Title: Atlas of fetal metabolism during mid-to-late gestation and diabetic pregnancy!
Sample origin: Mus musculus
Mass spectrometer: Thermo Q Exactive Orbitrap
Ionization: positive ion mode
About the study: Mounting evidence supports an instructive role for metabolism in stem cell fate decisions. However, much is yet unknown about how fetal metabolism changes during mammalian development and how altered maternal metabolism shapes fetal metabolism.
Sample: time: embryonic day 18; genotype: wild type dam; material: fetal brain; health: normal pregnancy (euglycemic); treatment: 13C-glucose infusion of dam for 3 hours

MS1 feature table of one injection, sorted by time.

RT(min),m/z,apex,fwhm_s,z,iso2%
3.94,374.103,2.2e4,45,-,-
3.94,421.135,2.2e4,26,-,-
3.94,416.025,1.7e4,90,-,-
3.94,174.127,1.6e4,103,-,-
3.94,283.138,1.6e4,42,-,-
3.94,141.047,1.2e4,19,-,-
3.99,331.163,1.7e5,20,1,-
3.99,228.231,1.7e5,45,1,-
3.99,166.027,1.6e5,20,-,-
3.99,404.216,1.5e5,23,1,8
3.99,166.091,1.3e5,16,1,79
3.99,167.083,1.2e5,23,-,-
3.99,188.067,1.1e5,23,-,-
3.99,149.059,9.8e4,23,-,-
3.99,166.095,9.4e4,29,-,-
3.99,118.065,7.5e4,20,-,-
3.99,213.093,7.4e4,23,-,-
3.99,190.085,6.0e4,26,-,-
3.99,131.049,5.8e4,20,-,-
3.99,336.190,5.0e4,23,-,-
3.99,166.097,4.9e4,23,-,-
3.99,166.057,4.7e4,29,-,-
3.99,207.112,3.4e4,23,-,-
3.99,204.041,3.4e4,16,-,-
3.99,326.144,3.4e4,32,-,-
3.99,237.195,3.2e4,286,-,-
3.99,158.096,3.2e4,26,-,-
3.99,114.033,2.9e4,39,-,-
3.99,437.167,2.9e4,26,-,-
3.99,77.038,2.7e4,20,-,-
3.99,107.049,2.4e4,16,-,-
3.99,262.192,2.3e4,39,-,-
3.99,339.139,2.0e4,26,-,-
3.99,254.122,1.8e4,23,-,-
3.99,269.148,1.7e4,16,-,-
3.99,171.088,1.7e4,42,-,-
3.99,624.207,1.5e4,32,-,-
3.99,113.059,1.4e4,23,-,-
3.99,314.158,1.3e4,16,-,-
3.99,393.199,1.3e4,13,-,-
3.99,231.123,1.2e4,26,-,-
4.04,212.130,9.5e4,16,-,-
4.04,413.121,6.5e4,48,-,-
4.04,184.117,5.5e4,32,-,-
4.04,138.054,4.2e4,39,-,-
4.04,114.080,4.1e4,23,-,-
4.04,472.179,3.1e4,16,-,-
4.04,128.070,3.0e4,93,-,-
4.04,244.062,3.0e4,26,-,-
4.04,180.032,2.7e4,39,-,-
4.04,548.293,2.4e4,26,-,-
4.04,517.200,2.0e4,26,-,-
4.04,541.144,1.6e4,22,-,-
4.04,326.155,1.4e4,26,-,-
4.04,238.179,1.4e4,106,-,-
4.04,172.109,1.2e4,58,-,-
4.04,377.159,1.1e4,23,-,-
4.10,166.060,1.1e5,19,-,-
4.10,212.086,9.7e4,129,-,-
4.10,382.198,6.8e4,105,-,-
4.10,330.058,5.3e4,39,-,-
4.10,352.121,3.9e4,45,-,-
4.10,166.076,3.5e4,29,-,-
4.10,174.075,2.9e4,68,-,-
4.10,120.094,2.7e4,29,-,-
4.10,248.063,2.4e4,32,-,-
4.10,322.105,2.2e4,29,-,-
4.10,164.073,2.0e4,26,-,-
4.10,454.116,1.9e4,16,-,-
4.10,456.063,1.7e4,13,-,-
4.10,479.049,1.6e4,13,-,-
4.10,239.101,1.5e4,13,-,-
4.10,115.058,1.5e4,20,-,-
4.15,478.144,8.9e4,32,1,-
4.15,245.075,5.4e4,32,-,-
4.15,227.138,5.2e4,42,-,-
4.15,269.073,5.0e4,32,-,-
4.15,113.034,4.8e4,32,-,-
4.15,119.070,4.2e4,26,-,-
4.15,168.068,3.9e4,289,-,-
4.15,271.138,2.9e4,42,-,-
4.15,301.137,2.6e4,29,-,-
4.15,150.075,1.7e4,23,-,-
4.15,317.152,1.6e4,39,-,-
4.15,201.122,1.5e4,45,-,-
4.15,411.171,1.4e4,13,-,-
4.21,154.107,1.6e5,23,-,-
4.21,176.091,5.4e4,93,-,-
4.21,212.107,3.7e4,68,-,-
4.21,263.167,3.3e4,39,-,-
4.21,480.160,3.2e4,29,-,-
4.21,164.037,2.9e4,29,-,-
4.21,258.080,2.8e4,23,-,-
4.21,194.047,2.6e4,32,-,-
4.21,329.082,2.1e4,32,-,-
4.21,320.094,2.1e4,36,-,-
4.21,139.097,1.9e4,16,-,-
4.26,158.080,1.0e5,39,-,-
4.26,250.103,5.8e4,19,-,-
4.26,212.116,4.3e4,22,-,-
4.26,247.091,3.5e4,26,-,-
4.26,254.139,3.1e4,19,-,-
4.26,193.132,2.8e4,194,-,-
4.26,267.057,1.8e4,36,-,-
4.26,225.133,1.5e4,119,-,-
4.26,178.085,1.5e4,29,-,-
4.26,185.116,1.3e4,32,-,-
4.31,212.058,1.2e5,23,-,-
4.31,148.096,1.2e5,29,-,-
4.31,137.026,7.5e4,16,-,-
4.31,275.158,3.8e4,22,-,-
4.31,154.072,3.6e4,32,-,-
4.31,601.330,3.3e4,48,1,-
4.31,200.127,2.4e4,74,-,-
4.31,208.097,2.3e4,13,-,-
4.31,210.113,2.1e4,16,-,-
4.31,384.174,2.1e4,19,-,-
4.31,253.128,2.0e4,35,-,-
4.31,159.062,1.9e4,45,-,-
4.31,319.138,1.6e4,32,-,-
4.31,122.081,1.4e4,26,-,-
4.31,255.133,1.4e4,19,-,-
4.31,211.848,1.3e4,32,-,-
4.37,132.117,1.6e5,13,-,-
4.37,267.132,1.3e5,35,-,-
4.37,200.236,1.3e5,39,1,-
4.37,212.083,1.3e5,125,-,-
4.37,138.042,9.8e4,35,-,-
4.37,132.090,9.2e4,13,-,-
4.37,307.149,7.6e4,35,-,-
4.37,129.102,5.6e4,16,-,-
4.37,186.086,5.4e4,32,-,-
4.37,212.070,5.2e4,16,-,-
4.37,144.095,3.3e4,26,-,-
4.37,350.142,3.1e4,22,-,-
4.37,161.091,3.1e4,32,-,-
4.37,438.194,2.5e4,13,-,-
4.37,184.058,2.5e4,35,-,-
4.37,144.106,2.5e4,19,-,-
4.37,212.120,2.5e4,25,-,-
4.37,212.137,2.4e4,64,-,-
4.37,212.077,2.4e4,22,-,-
4.37,232.128,2.4e4,42,-,-
4.37,215.102,2.2e4,122,-,-
4.37,173.080,2.0e4,204,-,-
4.37,298.184,1.8e4,13,-,-
4.37,505.218,1.5e4,45,-,-
4.37,141.090,1.5e4,45,-,-
4.37,182.103,1.3e4,13,-,-
4.37,144.113,1.3e4,13,-,-
4.37,225.122,1.3e4,35,-,-
4.37,362.083,1.1e4,26,-,-
4.42,222.106,1.8e5,35,1,15
4.42,132.111,1.0e5,25,-,-
4.42,212.111,8.4e4,22,-,-
4.42,212.129,8.1e4,22,-,-
4.42,324.127,6.1e4,32,-,-
4.42,132.093,5.9e4,35,-,-
4.42,137.064,5.7e4,22,-,-
4.42,233.112,5.4e4,39,-,-
4.42,173.128,4.0e4,35,-,-
4.42,188.091,3.8e4,42,-,-
4.42,269.136,3.6e4,29,-,-
4.42,137.050,3.2e4,22,-,-
4.42,273.083,3.1e4,26,-,-
4.42,326.179,2.9e4,29,-,-
4.42,380.189,2.6e4,74,-,-
4.42,244.116,2.4e4,188,-,-
4.42,387.151,2.2e4,19,-,-
4.42,274.090,2.2e4,32,-,-
4.42,168.076,2.1e4,29,-,-
4.42,307.092,2.0e4,19,-,-
4.42,95.060,1.8e4,132,-,-
4.42,233.041,1.7e4,35,-,-
4.48,192.064,1.6e5,25,-,-
4.48,295.064,1.4e5,28,1,-
4.48,350.190,1.0e5,25,1,26
4.48,345.128,9.4e4,26,-,-
4.48,420.177,7.0e4,25,-,-
4.48,136.075,6.1e4,25,-,-
4.48,137.028,5.6e4,29,-,-
4.48,204.085,5.1e4,25,-,-
4.48,165.085,4.2e4,19,-,-
4.48,144.120,3.9e4,32,-,-
4.48,455.221,3.5e4,19,-,-
4.48,258.093,3.3e4,32,-,-
4.48,300.119,3.2e4,41,-,-
4.48,321.040,3.1e4,29,-,-
4.48,144.107,2.9e4,22,-,-
4.48,174.054,2.6e4,16,-,-
4.48,388.132,2.6e4,29,-,-
4.48,243.169,2.3e4,38,-,-
4.48,444.267,2.2e4,35,-,-
4.48,292.101,2.0e4,29,-,-
4.48,175.998,1.9e4,16,-,-
4.48,409.066,1.8e4,16,-,-
4.48,263.195,1.7e4,22,-,-
4.48,163.086,1.6e4,13,-,-
4.48,176.999,1.6e4,22,-,-
4.48,410.181,1.4e4,19,-,-
